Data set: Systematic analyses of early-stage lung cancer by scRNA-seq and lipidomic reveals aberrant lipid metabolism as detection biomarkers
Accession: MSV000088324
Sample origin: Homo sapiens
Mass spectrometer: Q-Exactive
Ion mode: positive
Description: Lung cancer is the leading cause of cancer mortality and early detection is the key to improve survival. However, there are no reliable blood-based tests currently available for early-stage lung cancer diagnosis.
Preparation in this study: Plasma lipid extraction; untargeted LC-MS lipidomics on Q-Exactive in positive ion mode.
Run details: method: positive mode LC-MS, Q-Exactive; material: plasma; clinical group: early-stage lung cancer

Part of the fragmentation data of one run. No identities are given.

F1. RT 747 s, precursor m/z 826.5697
184.073 [100]; 86.097 [19]; 125.000 [11]; 826.572 [10]; 60.082 [3]; 185.077 [2]; 104.107 [2]; 71.074 [1]; 91.932 [1]; 98.985 [1]

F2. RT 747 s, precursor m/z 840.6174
184.074 [100]; 86.097 [18]; 782.570 [14]; 125.000 [9]; 60.082 [3]; 185.077 [3]; 783.572 [2]; 91.931 [2]; 71.074 [1]; 104.108 [1]

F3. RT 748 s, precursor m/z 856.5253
184.073 [100]; 86.097 [18]; 125.000 [11]; 185.077 [6]; 60.082 [4]; 784.586 [3]; 104.107 [2]; 820.565 [1]; 87.100 [1]; 186.078 [1]; 71.074 [1]; 785.582 [1]

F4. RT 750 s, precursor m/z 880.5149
184.074 [100]; 86.097 [19]; 125.000 [10]; 185.077 [8]; 808.582 [2]; 71.074 [2]; 186.078 [1]; 87.100 [1]; 91.935 [1]

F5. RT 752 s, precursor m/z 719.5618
184.073 [100]; 86.097 [19]; 125.000 [11]; 719.572 [9]; 185.077 [8]; 59.050 [5]; 60.082 [3]; 104.107 [2]; 91.935 [2]; 91.928 [2]

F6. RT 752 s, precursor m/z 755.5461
184.074 [100]; 86.097 [20]; 125.000 [11]; 737.537 [9]; 104.108 [4]; 60.082 [4]; 755.546 [3]; 738.538 [2]; 185.077 [2]; 678.462 [2]; 71.074 [2]

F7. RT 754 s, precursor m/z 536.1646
299.062 [100]; 167.056 [44]; 91.058 [33]; 88.113 [27]; 503.107 [20]; 73.047 [19]; 300.062 [19]; 149.045 [18]; 344.977 [16]; 415.038 [13]; 281.052 [13]; 262.253 [13]; 91.930 [12]; 283.032 [11]

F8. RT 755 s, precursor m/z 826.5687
184.074 [100]; 86.097 [17]; 826.574 [11]; 125.000 [10]; 60.082 [4]; 185.077 [3]; 104.108 [2]; 71.074 [1]

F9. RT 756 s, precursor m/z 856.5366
184.074 [100]; 86.097 [19]; 125.000 [11]; 784.586 [6]; 185.077 [4]; 60.082 [3]; 856.534 [3]; 820.564 [2]; 104.108 [2]; 71.074 [1]; 785.583 [1]

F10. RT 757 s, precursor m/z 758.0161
184.073 [100]; 86.097 [17]; 125.000 [10]; 60.082 [3]; 104.108 [1]; 71.074 [1]; 91.930 [1]

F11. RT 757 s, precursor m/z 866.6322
184.074 [100]; 86.097 [16]; 808.586 [14]; 125.000 [9]; 809.589 [4]; 185.077 [4]; 60.082 [3]; 91.932 [2]; 104.107 [1]

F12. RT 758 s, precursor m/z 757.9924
184.074 [100]; 86.097 [15]; 125.000 [8]; 60.082 [3]; 104.108 [1]; 71.074 [1]

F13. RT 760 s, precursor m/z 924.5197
184.073 [100]; 86.097 [20]; 924.524 [12]; 125.000 [12]; 185.077 [5]; 104.108 [2]; 71.074 [2]; 98.985 [2]; 91.933 [1]; 87.100 [1]

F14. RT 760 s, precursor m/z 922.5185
184.074 [100]; 86.097 [23]; 125.000 [14]; 922.527 [14]; 185.077 [3]; 71.074 [2]; 98.985 [2]; 104.108 [1]; 91.933 [1]

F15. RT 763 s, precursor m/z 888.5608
184.074 [100]; 86.097 [16]; 830.521 [15]; 125.000 [8]; 91.930 [5]; 185.077 [5]; 831.526 [4]; 104.107 [1]; 888.573 [1]

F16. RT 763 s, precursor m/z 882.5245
184.074 [100]; 86.097 [22]; 125.000 [12]; 605.551 [7]; 185.077 [6]; 95.086 [1]; 104.107 [1]; 98.985 [1]

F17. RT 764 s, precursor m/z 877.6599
184.074 [100]; 86.097 [20]; 125.000 [11]; 185.077 [4]; 819.606 [2]; 91.933 [2]; 818.607 [2]; 104.108 [1]; 71.074 [1]; 98.985 [1]; 87.101 [1]

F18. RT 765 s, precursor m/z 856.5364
184.073 [100]; 86.097 [19]; 125.000 [11]; 185.077 [7]; 856.537 [4]; 60.082 [4]; 797.587 [2]; 71.074 [2]; 784.585 [2]; 544.339 [2]; 104.107 [1]; 91.934 [1]; 798.592 [1]; 146.981 [1]

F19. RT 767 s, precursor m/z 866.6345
184.074 [100]; 86.097 [17]; 808.584 [14]; 125.000 [9]; 809.589 [4]; 185.077 [4]; 60.082 [3]; 91.933 [1]

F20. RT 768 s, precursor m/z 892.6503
184.074 [100]; 86.097 [17]; 834.605 [16]; 125.000 [8]; 185.077 [4]; 835.603 [3]; 104.107 [2]; 91.933 [2]; 146.983 [1]

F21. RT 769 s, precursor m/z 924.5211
184.074 [100]; 86.097 [21]; 924.525 [11]; 125.000 [10]; 185.078 [6]; 91.929 [2]; 544.339 [2]; 71.074 [1]; 91.935 [1]

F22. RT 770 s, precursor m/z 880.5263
184.074 [100]; 86.097 [17]; 125.000 [11]; 185.078 [6]; 91.932 [4]; 880.521 [4]; 146.982 [3]; 104.107 [2]

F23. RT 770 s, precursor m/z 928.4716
184.074 [100]; 86.097 [19]; 125.000 [11]; 928.467 [8]; 185.077 [6]; 98.985 [3]; 91.931 [2]; 71.074 [1]; 104.107 [1]

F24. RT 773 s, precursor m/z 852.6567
184.074 [100]; 86.097 [16]; 794.606 [12]; 125.000 [9]; 185.077 [3]; 795.611 [3]; 60.082 [2]; 104.108 [2]; 71.074 [1]

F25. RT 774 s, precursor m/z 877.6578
184.074 [100]; 86.097 [22]; 125.000 [11]; 146.982 [6]; 185.077 [4]; 819.607 [3]; 91.930 [2]; 818.603 [2]; 820.618 [2]; 104.107 [2]; 71.074 [1]; 67.055 [1]

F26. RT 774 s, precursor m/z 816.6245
184.074 [100]; 86.097 [16]; 758.570 [15]; 125.000 [8]; 759.572 [4]; 185.077 [3]; 146.982 [3]; 60.082 [3]; 757.514 [2]; 69.071 [2]; 91.934 [1]; 71.074 [1]; 104.107 [1]; 97.102 [1]

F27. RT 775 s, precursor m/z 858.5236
184.074 [100]; 86.097 [26]; 125.000 [13]; 185.077 [8]; 146.982 [8]; 60.082 [4]; 674.522 [4]; 71.074 [3]; 87.101 [3]; 91.930 [2]; 798.515 [2]; 104.108 [2]; 186.078 [1]; 71.086 [1]

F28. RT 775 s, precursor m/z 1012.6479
341.306 [100]; 184.074 [35]; 91.931 [19]; 342.308 [13]; 86.097 [7]; 655.316 [7]; 71.086 [4]; 543.186 [4]; 81.071 [4]; 176.223 [3]; 85.102 [3]; 125.001 [3]; 72.924 [3]

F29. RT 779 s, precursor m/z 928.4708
184.074 [100]; 86.097 [21]; 125.000 [13]; 928.470 [11]; 185.077 [5]; 91.932 [3]

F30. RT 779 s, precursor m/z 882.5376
184.074 [100]; 86.097 [21]; 125.000 [11]; 185.078 [7]; 882.539 [4]; 104.108 [2]; 87.100 [1]; 91.931 [1]

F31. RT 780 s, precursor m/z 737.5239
184.074 [100]; 185.077 [25]; 86.097 [23]; 186.078 [13]; 125.000 [13]; 60.082 [5]; 87.100 [4]; 104.108 [3]; 678.458 [2]; 91.933 [2]; 71.074 [2]; 554.472 [1]; 127.004 [1]; 126.004 [1]

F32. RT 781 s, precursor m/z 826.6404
184.074 [100]; 86.097 [16]; 768.590 [11]; 125.000 [7]; 198.089 [5]; 185.077 [4]; 769.594 [3]; 60.082 [3]; 104.108 [2]; 139.016 [1]; 71.074 [1]; 199.092 [1]

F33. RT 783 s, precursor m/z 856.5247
184.073 [100]; 86.097 [21]; 125.000 [11]; 185.077 [6]; 60.082 [4]; 146.982 [3]; 104.108 [2]; 71.074 [2]; 798.609 [2]; 673.513 [1]; 87.100 [1]

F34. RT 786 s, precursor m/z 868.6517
184.074 [100]; 810.602 [19]; 86.097 [15]; 125.000 [8]; 811.606 [5]; 185.077 [2]; 104.108 [1]

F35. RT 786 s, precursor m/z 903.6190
184.074 [100]; 86.097 [18]; 125.000 [11]; 885.602 [6]; 91.934 [5]; 104.108 [5]; 886.617 [2]; 185.077 [2]; 787.612 [2]; 723.697 [2]; 826.519 [1]; 459.369 [1]; 326.854 [1]; 207.121 [1]

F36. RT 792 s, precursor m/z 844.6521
184.074 [100]; 786.601 [16]; 86.097 [13]; 125.000 [7]; 787.604 [4]; 185.077 [3]; 60.082 [3]; 104.108 [1]; 91.931 [1]

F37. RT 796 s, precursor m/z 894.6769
184.074 [100]; 86.097 [19]; 836.615 [13]; 125.000 [11]; 837.614 [4]; 185.077 [4]; 91.929 [2]; 835.607 [2]; 71.074 [2]

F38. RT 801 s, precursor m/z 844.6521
184.074 [100]; 86.097 [14]; 786.601 [13]; 125.000 [7]; 787.602 [4]; 185.077 [3]; 60.082 [2]; 91.933 [1]; 104.108 [1]

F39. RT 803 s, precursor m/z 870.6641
184.074 [100]; 812.617 [17]; 86.097 [16]; 125.000 [8]; 813.621 [5]; 185.077 [4]; 811.607 [1]; 71.074 [1]; 104.108 [1]

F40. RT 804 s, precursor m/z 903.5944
184.074 [100]; 86.097 [27]; 146.982 [16]; 834.600 [16]; 125.000 [11]; 885.601 [10]; 835.598 [10]; 652.531 [6]; 104.107 [4]; 185.077 [4]; 682.613 [2]; 95.086 [2]; 886.593 [2]; 91.930 [2]

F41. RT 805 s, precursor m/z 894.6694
184.074 [100]; 86.097 [20]; 836.615 [13]; 125.000 [11]; 146.982 [6]; 837.616 [3]; 185.077 [3]; 835.597 [2]; 104.107 [1]; 71.074 [1]

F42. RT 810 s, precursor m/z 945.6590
184.074 [100]; 86.097 [27]; 146.982 [24]; 809.587 [14]; 125.001 [11]; 808.580 [8]; 262.254 [7]; 945.662 [4]; 625.516 [4]; 81.071 [3]; 95.086 [3]; 91.933 [3]; 626.522 [2]; 185.078 [2]

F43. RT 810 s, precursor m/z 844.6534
184.074 [100]; 786.601 [16]; 86.097 [14]; 125.000 [7]; 787.602 [4]; 60.082 [3]; 185.078 [2]; 104.108 [1]

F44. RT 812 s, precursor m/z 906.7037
184.074 [100]; 86.097 [19]; 848.655 [13]; 125.000 [12]; 849.658 [5]; 146.982 [5]; 71.074 [2]; 889.560 [2]; 185.077 [2]; 887.596 [2]; 91.929 [1]; 847.624 [1]; 104.107 [1]; 263.845 [1]

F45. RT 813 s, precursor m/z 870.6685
184.074 [100]; 86.097 [17]; 812.616 [11]; 125.000 [10]; 813.626 [3]; 185.077 [3]; 104.107 [2]; 91.931 [1]; 71.074 [1]; 146.982 [1]

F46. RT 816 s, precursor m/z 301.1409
301.142 [100]; 91.931 [14]; 106.066 [14]; 102.092 [3]; 270.798 [2]; 91.936 [2]

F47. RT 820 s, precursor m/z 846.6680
184.074 [100]; 86.097 [15]; 788.616 [12]; 125.000 [7]; 185.077 [5]; 789.620 [3]; 60.082 [3]; 787.605 [2]; 91.931 [2]; 104.108 [1]

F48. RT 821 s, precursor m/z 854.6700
184.074 [100]; 86.097 [17]; 796.622 [13]; 125.000 [9]; 60.082 [3]; 185.077 [3]; 797.624 [3]; 104.108 [2]; 91.930 [1]; 71.074 [1]

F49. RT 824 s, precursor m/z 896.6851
184.074 [100]; 86.097 [19]; 838.629 [14]; 125.000 [9]; 839.631 [5]; 185.077 [3]; 91.933 [2]; 146.982 [1]; 104.108 [1]

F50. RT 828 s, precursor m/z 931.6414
184.074 [100]; 86.097 [24]; 913.628 [18]; 125.000 [10]; 91.932 [9]; 914.631 [5]; 104.108 [5]; 931.643 [4]; 146.982 [2]; 185.077 [2]; 670.544 [1]; 833.650 [1]; 874.652 [1]; 81.071 [1]

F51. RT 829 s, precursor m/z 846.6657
184.074 [100]; 86.097 [15]; 788.616 [12]; 125.000 [8]; 185.077 [5]; 789.621 [3]; 60.082 [3]; 787.604 [3]; 104.108 [1]; 59.061 [1]; 71.074 [1]; 91.930 [1]

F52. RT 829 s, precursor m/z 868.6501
184.074 [100]; 86.097 [19]; 810.600 [16]; 125.000 [8]; 811.605 [5]; 146.982 [3]; 91.930 [3]; 185.077 [3]; 104.107 [2]

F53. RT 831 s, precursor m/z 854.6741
184.074 [100]; 86.097 [18]; 796.623 [13]; 125.000 [9]; 185.077 [3]; 104.108 [3]; 60.082 [2]; 146.982 [2]; 797.626 [2]; 670.608 [2]; 71.073 [2]; 91.934 [1]; 91.928 [1]; 854.669 [1]

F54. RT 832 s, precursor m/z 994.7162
994.719 [100]; 184.073 [11]; 365.106 [5]; 86.097 [4]; 91.932 [4]; 832.675 [3]; 400.921 [3]; 385.773 [3]; 350.398 [3]; 385.114 [3]; 708.988 [3]; 375.433 [2]

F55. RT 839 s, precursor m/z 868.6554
184.074 [100]; 86.097 [23]; 810.595 [11]; 125.000 [10]; 146.982 [7]; 185.077 [4]; 811.605 [3]; 91.934 [3]; 104.108 [2]; 301.141 [1]; 87.100 [1]

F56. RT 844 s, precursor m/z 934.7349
184.074 [100]; 86.097 [20]; 125.000 [12]; 876.683 [11]; 91.930 [4]; 104.108 [3]; 185.077 [3]; 877.686 [3]; 917.591 [2]; 915.629 [2]; 91.936 [1]; 916.628 [1]; 98.985 [1]

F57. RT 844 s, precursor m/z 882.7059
184.074 [100]; 86.097 [18]; 824.653 [12]; 125.000 [8]; 185.078 [4]; 825.656 [4]; 91.928 [3]; 91.935 [3]; 104.108 [3]; 71.074 [1]

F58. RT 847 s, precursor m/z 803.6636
184.074 [100]; 86.097 [20]; 185.077 [11]; 125.000 [10]; 186.078 [4]; 91.933 [4]; 60.082 [3]; 803.654 [3]; 413.267 [3]; 59.061 [3]; 146.982 [3]; 104.108 [2]; 87.100 [1]; 198.090 [1]

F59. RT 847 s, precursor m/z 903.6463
184.074 [100]; 835.667 [37]; 86.097 [36]; 652.600 [31]; 146.982 [13]; 836.666 [10]; 776.597 [9]; 91.931 [9]; 125.000 [8]; 653.603 [7]; 185.077 [7]; 104.107 [3]; 71.074 [3]; 777.608 [3]

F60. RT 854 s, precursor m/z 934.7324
184.074 [100]; 86.097 [19]; 876.684 [19]; 125.000 [11]; 877.690 [5]; 185.078 [4]; 917.582 [3]; 104.108 [3]; 91.934 [2]; 91.928 [2]; 102.128 [1]

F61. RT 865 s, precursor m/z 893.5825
184.074 [100]; 86.097 [52]; 652.600 [33]; 835.675 [31]; 91.932 [27]; 146.982 [26]; 125.000 [8]; 198.090 [8]; 626.587 [7]; 836.663 [7]; 776.597 [7]; 653.616 [6]; 345.425 [5]; 87.986 [5]

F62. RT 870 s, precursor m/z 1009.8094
413.266 [100]; 619.525 [25]; 414.270 [13]; 301.143 [11]; 403.314 [4]; 413.321 [3]; 399.364 [3]; 620.527 [3]; 602.283 [2]; 456.807 [2]; 680.951 [2]; 762.907 [2]; 715.281 [2]; 505.918 [2]

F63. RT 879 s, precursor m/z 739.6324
59.061 [100]; 91.932 [12]; 184.074 [3]; 638.804 [2]; 95.087 [2]; 531.826 [2]; 517.589 [2]; 292.962 [2]; 288.799 [2]; 88.112 [1]

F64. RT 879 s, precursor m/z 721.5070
59.061 [100]; 184.074 [35]; 91.933 [6]; 86.097 [5]; 74.097 [2]; 125.000 [2]; 185.077 [2]; 351.249 [2]; 630.619 [2]; 233.795 [1]; 60.065 [1]

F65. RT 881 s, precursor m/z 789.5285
184.074 [100]; 86.097 [17]; 185.077 [14]; 125.000 [12]; 60.082 [4]; 186.078 [3]; 87.100 [2]; 385.349 [2]; 104.108 [1]; 59.061 [1]; 351.252 [1]; 367.338 [1]; 753.551 [1]; 71.074 [1]

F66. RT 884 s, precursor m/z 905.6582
184.074 [100]; 86.097 [29]; 837.682 [28]; 654.616 [27]; 146.982 [13]; 838.688 [9]; 125.000 [9]; 778.610 [7]; 67.055 [5]; 93.071 [4]; 655.622 [4]; 185.077 [4]; 95.086 [3]; 81.071 [3]

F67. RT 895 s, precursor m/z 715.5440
647.559 [100]; 648.562 [22]; 90.977 [20]; 91.930 [14]; 369.351 [9]; 59.061 [8]; 73.029 [5]; 71.086 [4]; 91.936 [4]; 71.952 [3]; 95.086 [2]; 666.350 [2]; 102.128 [2]; 170.801 [2]

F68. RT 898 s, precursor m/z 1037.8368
413.266 [100]; 647.559 [32]; 301.141 [11]; 414.268 [10]; 648.562 [6]; 171.005 [2]; 95.086 [2]; 81.071 [2]; 93.071 [2]; 184.075 [2]; 977.153 [1]; 86.097 [1]; 136.086 [1]; 146.982 [1]

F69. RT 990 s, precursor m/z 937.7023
80.949 [100]; 879.742 [77]; 880.748 [21]; 91.933 [12]; 184.074 [9]; 937.700 [7]; 623.498 [4]; 95.086 [4]; 853.734 [3]; 83.087 [3]; 81.071 [2]; 262.254 [2]; 69.071 [2]; 67.055 [2]

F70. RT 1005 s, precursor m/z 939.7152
80.949 [100]; 881.758 [61]; 882.760 [22]; 599.502 [3]; 939.712 [3]; 264.268 [3]; 97.974 [3]; 83.086 [2]; 881.589 [2]; 184.073 [2]; 95.086 [2]; 69.070 [2]; 331.662 [2]; 81.071 [2]

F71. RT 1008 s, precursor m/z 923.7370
88.113 [100]; 923.743 [20]; 89.116 [15]; 91.931 [11]; 855.743 [6]; 67.055 [2]; 95.086 [2]; 674.217 [2]; 69.071 [1]; 203.181 [1]; 81.071 [1]; 565.079 [1]; 241.055 [1]; 457.013 [1]

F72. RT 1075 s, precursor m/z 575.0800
575.078 [100]; 59.061 [19]; 489.808 [16]; 336.802 [9]; 381.798 [6]; 447.971 [5]; 386.033 [5]; 499.827 [5]; 457.394 [4]; 77.955 [4]; 552.429 [4]; 168.840 [4]
